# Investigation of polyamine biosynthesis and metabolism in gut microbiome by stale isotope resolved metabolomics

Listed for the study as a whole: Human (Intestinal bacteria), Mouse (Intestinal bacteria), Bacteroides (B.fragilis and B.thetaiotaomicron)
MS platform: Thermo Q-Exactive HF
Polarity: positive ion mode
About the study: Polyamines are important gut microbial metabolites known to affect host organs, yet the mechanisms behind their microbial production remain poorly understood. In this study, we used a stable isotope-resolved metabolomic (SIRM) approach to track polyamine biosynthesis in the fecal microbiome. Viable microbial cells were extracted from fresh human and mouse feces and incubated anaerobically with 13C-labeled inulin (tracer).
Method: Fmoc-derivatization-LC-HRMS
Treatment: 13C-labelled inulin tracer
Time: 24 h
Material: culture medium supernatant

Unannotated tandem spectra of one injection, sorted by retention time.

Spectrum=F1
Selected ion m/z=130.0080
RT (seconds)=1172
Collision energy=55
88.1125 Th, 1.00
97.0080 Th, 0.06

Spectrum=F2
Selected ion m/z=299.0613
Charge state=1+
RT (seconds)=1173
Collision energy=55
73.0474 Th, 0.44
75.0592 Th, 0.04
91.0578 Th, 1.00
92.0569 Th, 0.07
93.0547 Th, 0.07
158.1647 Th, 0.04
225.0434 Th, 0.17
226.0435 Th, 0.07
266.9981 Th, 0.39
267.9988 Th, 0.52
268.9973 Th, 0.55
283.0035 Th, 0.05
283.0293 Th, 0.37
284.0306 Th, 0.28
285.0273 Th, 0.40
299.0610 Th, 0.22

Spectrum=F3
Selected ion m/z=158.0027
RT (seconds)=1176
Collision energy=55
55.9352 Th, 0.19
72.9378 Th, 0.08
78.9976 Th, 0.25
97.0079 Th, 1.00
106.9921 Th, 0.19
125.0025 Th, 0.46

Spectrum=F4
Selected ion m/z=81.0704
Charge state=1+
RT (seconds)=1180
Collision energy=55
53.0394 Th, 0.17
65.0393 Th, 0.03
79.0548 Th, 0.74
81.0704 Th, 1.00

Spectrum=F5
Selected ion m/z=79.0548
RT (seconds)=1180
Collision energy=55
51.0238 Th, 0.04
53.0394 Th, 0.34
55.0187 Th, 0.01
61.0115 Th, 0.04
63.9985 Th, 0.12
72.9377 Th, 0.02
77.0391 Th, 0.04
79.0548 Th, 1.00

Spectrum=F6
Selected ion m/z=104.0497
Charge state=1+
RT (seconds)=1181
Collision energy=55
51.0237 Th, 0.01
53.0395 Th, 0.09
77.0392 Th, 0.01
81.0341 Th, 0.01
95.0495 Th, 0.13
96.0529 Th, 0.01
104.0498 Th, 1.00

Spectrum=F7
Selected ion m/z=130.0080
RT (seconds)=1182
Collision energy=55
88.1125 Th, 1.00
97.0077 Th, 0.05

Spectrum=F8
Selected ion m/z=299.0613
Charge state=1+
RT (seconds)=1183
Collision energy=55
73.0474 Th, 0.50
74.0470 Th, 0.05
91.0578 Th, 1.00
92.0567 Th, 0.07
93.0488 Th, 0.04
93.0546 Th, 0.09
114.0735 Th, 0.06
225.0422 Th, 0.10
226.0415 Th, 0.08
227.0402 Th, 0.08
266.9990 Th, 0.66
267.9989 Th, 0.50
268.9970 Th, 0.68
283.0302 Th, 0.56
284.0300 Th, 0.37
285.0279 Th, 0.45
299.0614 Th, 0.41

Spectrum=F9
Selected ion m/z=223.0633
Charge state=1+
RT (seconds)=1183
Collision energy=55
73.0474 Th, 0.41
79.0549 Th, 0.04
91.0580 Th, 0.58
93.0703 Th, 0.18
196.9745 Th, 0.04
207.0323 Th, 0.05
209.0113 Th, 1.00
210.0120 Th, 0.12
214.9853 Th, 0.08

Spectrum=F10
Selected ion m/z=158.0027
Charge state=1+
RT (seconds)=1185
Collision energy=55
55.9352 Th, 0.17
72.9378 Th, 0.10
78.9976 Th, 0.26
97.0080 Th, 1.00
106.9922 Th, 0.19
125.0025 Th, 0.43

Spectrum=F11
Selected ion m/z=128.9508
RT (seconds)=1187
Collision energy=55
55.9352 Th, 0.14
69.0706 Th, 0.04
88.1125 Th, 1.00
97.0079 Th, 0.14
128.9507 Th, 0.04

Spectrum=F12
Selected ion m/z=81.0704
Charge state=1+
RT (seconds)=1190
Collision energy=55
53.0394 Th, 0.16
65.0394 Th, 0.03
79.0548 Th, 0.69
81.0704 Th, 1.00

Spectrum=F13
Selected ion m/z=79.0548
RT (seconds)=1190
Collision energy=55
51.0238 Th, 0.04
53.0394 Th, 0.33
55.0187 Th, 0.02
61.0114 Th, 0.03
63.9985 Th, 0.12
72.9379 Th, 0.02
77.0392 Th, 0.04
79.0548 Th, 1.00

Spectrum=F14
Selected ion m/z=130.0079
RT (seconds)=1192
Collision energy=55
88.1125 Th, 1.00
97.0081 Th, 0.06

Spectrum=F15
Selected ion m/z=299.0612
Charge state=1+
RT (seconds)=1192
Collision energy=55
54.9603 Th, 0.04
61.9665 Th, 0.05
73.0474 Th, 0.48
83.0278 Th, 0.04
91.0578 Th, 1.00
92.0569 Th, 0.05
93.0547 Th, 0.05
95.0162 Th, 0.04
114.0868 Th, 0.04
225.0419 Th, 0.20
226.0437 Th, 0.09
227.0412 Th, 0.17
228.9994 Th, 0.06
266.9981 Th, 0.38
267.9987 Th, 0.62
268.9971 Th, 0.60
270.0004 Th, 0.05
283.0299 Th, 0.46
284.0305 Th, 0.30
285.0276 Th, 0.38
299.0624 Th, 0.30

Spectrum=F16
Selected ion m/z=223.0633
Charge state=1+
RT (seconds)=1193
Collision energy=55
73.0475 Th, 0.35
79.0549 Th, 0.07
91.0580 Th, 0.49
93.0702 Th, 0.19
169.0347 Th, 0.16
207.0314 Th, 0.10
209.0113 Th, 1.00
210.0117 Th, 0.17
214.9854 Th, 0.05

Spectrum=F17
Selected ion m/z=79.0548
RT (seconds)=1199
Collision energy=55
51.0238 Th, 0.04
53.0394 Th, 0.33
55.0186 Th, 0.01
61.0115 Th, 0.04
63.9985 Th, 0.12
72.9377 Th, 0.02
77.0391 Th, 0.05
79.0548 Th, 1.00

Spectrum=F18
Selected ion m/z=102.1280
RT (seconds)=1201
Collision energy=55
55.0550 Th, 0.11
57.0707 Th, 0.09
58.0659 Th, 0.04
59.0499 Th, 0.20
60.0816 Th, 0.05
60.9873 Th, 0.10
69.0342 Th, 0.11
73.0654 Th, 0.88
74.0606 Th, 0.25
74.0687 Th, 0.13
74.0970 Th, 0.09
78.9976 Th, 0.24
97.0079 Th, 1.00
102.1280 Th, 0.42

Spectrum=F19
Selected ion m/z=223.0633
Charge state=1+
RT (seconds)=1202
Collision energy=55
54.3339 Th, 0.77
54.8868 Th, 0.76
60.5770 Th, 0.82
68.6150 Th, 0.85
69.5555 Th, 0.90
71.5687 Th, 0.75
116.3592 Th, 1.00

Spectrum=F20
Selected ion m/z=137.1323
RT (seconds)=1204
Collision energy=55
51.7924 Th, 0.82
57.8765 Th, 0.96
58.6979 Th, 1.00
59.0654 Th, 0.77
70.6362 Th, 0.83
74.7459 Th, 0.99
89.5969 Th, 0.84

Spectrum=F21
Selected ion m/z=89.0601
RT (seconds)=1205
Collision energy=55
54.3134 Th, 0.79
60.9342 Th, 0.77
63.2475 Th, 1.00
69.6701 Th, 0.97
75.1178 Th, 0.87

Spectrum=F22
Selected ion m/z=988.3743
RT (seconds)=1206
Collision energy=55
94.9612 Th, 0.85
904.6416 Th, 1.00

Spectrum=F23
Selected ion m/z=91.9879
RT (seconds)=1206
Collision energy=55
52.9047 Th, 0.87
57.7962 Th, 0.78
60.6938 Th, 0.81
69.0775 Th, 1.00
73.4706 Th, 0.80
74.0249 Th, 0.78
77.6572 Th, 0.75
83.2966 Th, 0.83

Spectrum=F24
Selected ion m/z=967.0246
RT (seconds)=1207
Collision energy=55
74.9191 Th, 0.83
91.0609 Th, 0.83
129.9832 Th, 0.86
190.9047 Th, 0.84
258.1333 Th, 0.82
339.9117 Th, 0.85
399.6727 Th, 1.00
804.9941 Th, 0.97

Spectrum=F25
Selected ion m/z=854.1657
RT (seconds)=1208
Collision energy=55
59.6185 Th, 0.81
66.0979 Th, 0.86
75.6107 Th, 0.94
76.7543 Th, 0.95
92.7185 Th, 0.80
119.0405 Th, 0.92
458.7084 Th, 1.00

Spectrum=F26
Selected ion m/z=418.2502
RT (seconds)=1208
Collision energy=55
114.3468 Th, 1.00
130.1776 Th, 0.80
139.3810 Th, 0.89
147.2413 Th, 0.87
175.6987 Th, 0.87
206.0824 Th, 0.89
278.5280 Th, 0.88

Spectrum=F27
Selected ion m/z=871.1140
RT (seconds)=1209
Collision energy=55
63.9644 Th, 0.65
68.2603 Th, 0.62
70.3441 Th, 0.66
73.4562 Th, 0.64
92.2143 Th, 0.87
96.3338 Th, 0.87
398.6476 Th, 1.00

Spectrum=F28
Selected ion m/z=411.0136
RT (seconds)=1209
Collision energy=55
50.4812 Th, 0.81
51.3724 Th, 0.97
53.4464 Th, 0.68
63.5634 Th, 0.76
64.6201 Th, 0.82
65.3389 Th, 0.81
93.4886 Th, 0.85
97.3557 Th, 1.00
101.2547 Th, 0.88
109.5821 Th, 0.79
115.7811 Th, 0.85
123.9923 Th, 0.98
170.2930 Th, 0.91
208.4454 Th, 0.92

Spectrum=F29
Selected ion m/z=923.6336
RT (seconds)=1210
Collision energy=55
67.2233 Th, 0.69
67.2321 Th, 0.68
74.4340 Th, 0.84
88.7512 Th, 0.72
96.8504 Th, 0.78
164.8682 Th, 0.76
244.0635 Th, 0.83
317.6151 Th, 1.00

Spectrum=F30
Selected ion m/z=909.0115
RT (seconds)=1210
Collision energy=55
396.6785 Th, 0.97
427.2397 Th, 1.00

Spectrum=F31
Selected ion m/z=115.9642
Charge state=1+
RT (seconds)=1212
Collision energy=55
54.3118 Th, 0.77
59.9664 Th, 0.93
102.3687 Th, 1.00
112.3408 Th, 0.98

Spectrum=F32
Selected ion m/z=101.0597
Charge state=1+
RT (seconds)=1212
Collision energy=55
52.5409 Th, 0.91
62.8238 Th, 1.00
64.0085 Th, 0.89
77.7503 Th, 0.90
95.7764 Th, 0.93

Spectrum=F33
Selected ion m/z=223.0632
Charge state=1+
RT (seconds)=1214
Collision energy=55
101.8136 Th, 0.68
190.3979 Th, 0.85
199.6011 Th, 1.00

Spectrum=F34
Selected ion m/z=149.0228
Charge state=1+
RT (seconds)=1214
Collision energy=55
57.7445 Th, 0.92
72.5773 Th, 0.87
73.1697 Th, 0.92
76.7703 Th, 0.95
77.7154 Th, 0.98
124.7704 Th, 1.00

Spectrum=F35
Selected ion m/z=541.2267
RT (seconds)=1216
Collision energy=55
55.8920 Th, 0.89
58.6392 Th, 0.92
63.3402 Th, 0.90
63.7734 Th, 1.00
72.1647 Th, 0.88
95.6619 Th, 0.89
215.4931 Th, 0.89

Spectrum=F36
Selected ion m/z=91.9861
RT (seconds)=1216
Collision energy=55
51.0239 Th, 0.05
53.0395 Th, 1.00
57.9355 Th, 0.05
59.9311 Th, 0.24
65.0393 Th, 0.31
77.0391 Th, 0.09
81.0340 Th, 0.04
89.0024 Th, 0.37
90.0012 Th, 0.05

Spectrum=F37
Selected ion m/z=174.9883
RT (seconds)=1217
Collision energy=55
55.9352 Th, 0.77
57.0265 Th, 0.05
71.9298 Th, 0.09
86.0062 Th, 0.06
88.0221 Th, 0.07
90.9484 Th, 0.12
91.0550 Th, 0.06
93.0372 Th, 0.31
97.0079 Th, 1.00
105.0706 Th, 0.06
106.9922 Th, 0.26
108.9585 Th, 0.10
119.0859 Th, 0.11
120.0236 Th, 0.14
125.0025 Th, 0.72
125.9612 Th, 0.08
133.1006 Th, 0.09
139.0177 Th, 0.10
147.0446 Th, 0.08
154.0302 Th, 0.06
160.0885 Th, 0.11
171.0255 Th, 0.10

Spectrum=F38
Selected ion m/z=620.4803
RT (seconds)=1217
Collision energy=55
63.8920 Th, 0.90
168.0720 Th, 0.95
270.7246 Th, 1.00
314.8792 Th, 0.98
336.0051 Th, 0.91

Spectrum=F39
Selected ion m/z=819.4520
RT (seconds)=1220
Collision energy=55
61.2294 Th, 0.67
102.3294 Th, 0.97
232.0778 Th, 1.00
291.8810 Th, 0.90
564.9865 Th, 1.00

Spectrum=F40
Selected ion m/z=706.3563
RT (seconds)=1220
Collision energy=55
79.8902 Th, 0.78
79.9780 Th, 0.69
113.0778 Th, 0.71
271.9771 Th, 0.76
281.3453 Th, 0.83
361.4052 Th, 0.95
406.7480 Th, 1.00
587.8074 Th, 0.94

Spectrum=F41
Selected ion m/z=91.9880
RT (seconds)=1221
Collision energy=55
60.0007 Th, 0.84
61.1169 Th, 1.00
65.0184 Th, 0.94
68.4559 Th, 0.82
80.3707 Th, 0.87
81.7237 Th, 0.86
90.4319 Th, 0.89

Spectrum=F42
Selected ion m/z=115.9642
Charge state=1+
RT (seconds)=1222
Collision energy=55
55.0551 Th, 0.14
57.9356 Th, 0.08
59.0499 Th, 0.08
59.9310 Th, 0.05
75.0266 Th, 0.07
88.0761 Th, 0.05
92.9485 Th, 0.09
93.0370 Th, 1.00
97.0079 Th, 0.43
107.0525 Th, 0.05
110.9588 Th, 0.08
115.9642 Th, 0.04

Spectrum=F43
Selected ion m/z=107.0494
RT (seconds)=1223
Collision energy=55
52.0964 Th, 0.74
59.2686 Th, 0.98
62.7999 Th, 0.86
64.4415 Th, 0.87
79.7101 Th, 0.96
84.5748 Th, 1.00
102.6728 Th, 0.89

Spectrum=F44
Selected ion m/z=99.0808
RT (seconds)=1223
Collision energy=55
52.9539 Th, 0.74
54.6515 Th, 0.77
56.3825 Th, 0.89
60.4351 Th, 0.88
61.2053 Th, 0.75
65.2676 Th, 0.81
69.3166 Th, 0.81
79.3459 Th, 0.89
91.0333 Th, 1.00

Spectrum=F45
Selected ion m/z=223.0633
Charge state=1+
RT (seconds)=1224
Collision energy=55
58.9189 Th, 0.91
63.7196 Th, 0.79
70.3819 Th, 0.87
76.0922 Th, 1.00
78.8157 Th, 0.90
82.2027 Th, 0.96
154.9320 Th, 0.90

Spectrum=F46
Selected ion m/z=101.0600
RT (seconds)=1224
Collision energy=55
51.2516 Th, 0.89
52.1676 Th, 1.00
53.5511 Th, 0.89

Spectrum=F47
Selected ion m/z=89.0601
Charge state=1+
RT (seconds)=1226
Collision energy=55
55.4124 Th, 0.90
63.2206 Th, 0.95
64.8399 Th, 0.85
73.0478 Th, 0.94
76.2285 Th, 1.00
85.2150 Th, 0.88

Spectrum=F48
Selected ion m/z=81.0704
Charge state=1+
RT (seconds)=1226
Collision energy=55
59.6409 Th, 0.95
69.7868 Th, 1.00
77.4054 Th, 0.93

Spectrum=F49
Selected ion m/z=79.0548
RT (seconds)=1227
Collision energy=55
51.8505 Th, 0.90
54.7326 Th, 1.00
73.8393 Th, 0.94

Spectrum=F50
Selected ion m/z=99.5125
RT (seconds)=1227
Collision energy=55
64.5841 Th, 0.75
69.9915 Th, 1.00

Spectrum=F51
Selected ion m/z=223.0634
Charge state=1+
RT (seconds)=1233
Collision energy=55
55.9353 Th, 0.06
73.0474 Th, 0.16
79.0216 Th, 0.05
91.0579 Th, 1.00
93.0371 Th, 0.08
93.0702 Th, 0.08
114.0733 Th, 0.07
132.9585 Th, 0.06
151.0238 Th, 0.04
155.9747 Th, 0.05
169.0346 Th, 0.20
171.0139 Th, 0.05
178.9717 Th, 0.06
191.0007 Th, 0.05
207.0316 Th, 0.09
209.0110 Th, 0.16
214.9855 Th, 0.12

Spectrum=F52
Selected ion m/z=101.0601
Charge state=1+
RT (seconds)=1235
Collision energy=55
50.8251 Th, 1.00
52.0671 Th, 0.98
62.7787 Th, 0.99
65.6360 Th, 0.97

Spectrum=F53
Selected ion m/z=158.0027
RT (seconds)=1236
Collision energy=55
55.9352 Th, 0.68
71.9299 Th, 0.07
72.9378 Th, 0.22
78.9976 Th, 0.16
90.9481 Th, 0.16
97.0079 Th, 1.00
106.9921 Th, 0.15
107.9506 Th, 0.06
108.9584 Th, 0.09
113.9637 Th, 0.05
120.0236 Th, 0.11
125.0025 Th, 0.44
125.9609 Th, 0.09
128.9506 Th, 0.11
130.0078 Th, 0.04
135.9451 Th, 0.05
146.9610 Th, 0.12
148.0182 Th, 0.07
153.9556 Th, 0.05

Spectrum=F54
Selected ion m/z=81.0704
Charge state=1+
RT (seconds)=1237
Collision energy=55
53.0030 Th, 0.04
53.0394 Th, 0.15
65.0393 Th, 0.03
79.0548 Th, 0.63
81.0704 Th, 1.00

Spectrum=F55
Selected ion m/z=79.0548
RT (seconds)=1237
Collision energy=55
51.0238 Th, 0.05
53.0394 Th, 0.36
55.0187 Th, 0.02
61.0115 Th, 0.02
63.9986 Th, 0.06
77.0393 Th, 0.05
79.0548 Th, 1.00

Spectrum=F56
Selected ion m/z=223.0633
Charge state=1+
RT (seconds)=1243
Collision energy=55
61.0115 Th, 0.05
73.0475 Th, 0.32
78.0148 Th, 0.04
91.0577 Th, 0.21
178.9709 Th, 0.08
209.0111 Th, 1.00
210.0122 Th, 0.09

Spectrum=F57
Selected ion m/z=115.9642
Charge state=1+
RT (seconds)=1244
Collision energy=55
55.0551 Th, 0.13
57.9356 Th, 0.06
59.0499 Th, 0.07
73.9304 Th, 0.05
74.9381 Th, 0.12
75.0266 Th, 0.21
75.9258 Th, 0.04
81.0008 Th, 0.04
92.9485 Th, 0.08
93.0370 Th, 1.00
97.0079 Th, 0.34

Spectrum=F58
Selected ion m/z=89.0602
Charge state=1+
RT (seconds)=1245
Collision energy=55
55.5904 Th, 0.87
59.3130 Th, 0.81
64.4970 Th, 0.86
70.7055 Th, 0.89
72.5201 Th, 0.95
84.9151 Th, 1.00

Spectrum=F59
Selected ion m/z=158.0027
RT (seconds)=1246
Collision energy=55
53.0457 Th, 0.81
54.8653 Th, 0.84
65.0405 Th, 0.83
69.7492 Th, 0.84
72.8426 Th, 0.87
88.9057 Th, 0.92
104.5392 Th, 1.00
110.3475 Th, 0.87
121.3171 Th, 0.98

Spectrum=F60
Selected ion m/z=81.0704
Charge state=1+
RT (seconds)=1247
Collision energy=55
61.3791 Th, 0.97
64.4322 Th, 1.00
